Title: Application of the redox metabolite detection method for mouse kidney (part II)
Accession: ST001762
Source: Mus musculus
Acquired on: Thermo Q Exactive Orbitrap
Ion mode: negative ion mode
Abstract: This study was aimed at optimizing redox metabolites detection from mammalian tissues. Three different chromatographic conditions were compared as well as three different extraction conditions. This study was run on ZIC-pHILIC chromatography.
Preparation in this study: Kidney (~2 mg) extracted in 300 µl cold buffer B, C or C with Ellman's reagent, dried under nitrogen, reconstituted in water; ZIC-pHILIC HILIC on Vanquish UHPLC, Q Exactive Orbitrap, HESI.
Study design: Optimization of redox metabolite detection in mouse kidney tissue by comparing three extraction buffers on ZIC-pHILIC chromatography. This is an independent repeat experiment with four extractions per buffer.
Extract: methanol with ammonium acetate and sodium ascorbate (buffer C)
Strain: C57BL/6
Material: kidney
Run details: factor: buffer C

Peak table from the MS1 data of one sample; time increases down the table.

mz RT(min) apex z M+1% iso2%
774.538 20.51 6.8e4 - - -
310.838 20.51 6.4e4 - - -
174.924 20.51 6.2e4 - - -
216.916 20.53 5.1e5 - - -
162.948 20.53 4.4e5 - - -
120.972 20.53 4.3e5 - - -
200.903 20.53 2.4e5 - - -
260.906 20.53 2.3e5 - - -
298.862 20.53 1.7e5 - - -
139.976 20.53 1.2e5 - - -
734.582 20.53 1.0e5 - - -
772.541 20.53 6.8e4 - - -
436.774 20.56 3.4e5 - - -
74.968 20.56 3.2e5 - - -
172.926 20.56 3.1e5 - - -
712.601 20.56 7.4e4 - - -
696.627 20.56 7.2e4 1 42 -
514.684 20.58 1.8e5 - - -
116.929 20.58 3.7e5 - - -
512.686 20.58 3.2e5 - - -
117.963 20.58 1.8e5 - - -
432.738 20.58 1.7e5 - - -
498.710 20.58 1.6e5 - - -
596.669 20.58 1.6e5 1 19 -
118.964 20.58 1.5e5 - - -
674.646 20.58 7.2e4 - - -
536.729 20.60 7.7e4 - - -
338.816 20.61 2.2e5 - - -
652.598 20.61 9.8e4 - - -
476.728 20.61 9.0e4 - - -
116.964 20.61 8.4e4 - - -
326.852 20.63 9.6e4 - - -
382.819 20.63 9.5e4 - - -
140.978 20.63 8.9e4 - - -
400.791 20.63 8.6e4 - - -
218.914 20.63 8.5e4 - - -
464.764 20.63 8.4e4 - - -
244.906 20.63 7.2e4 - - -
116.964 20.66 1.2e5 - - -
458.757 20.66 1.2e5 - - -
650.600 20.66 1.2e5 - - -
612.644 20.68 1.5e5 - - -
237.865 20.68 1.1e5 - - -
598.667 20.68 9.7e4 - - -
574.687 20.68 8.2e4 - - -
568.653 20.68 6.8e4 - - -
430.740 20.71 3.2e5 - - -
240.857 20.71 6.6e4 - - -
772.541 20.71 6.5e4 - - -
872.498 20.73 8.1e4 - - -
396.797 20.75 7.3e4 - - -
106.041 20.78 1.1e5 - - -
326.852 20.78 1.0e5 - - -
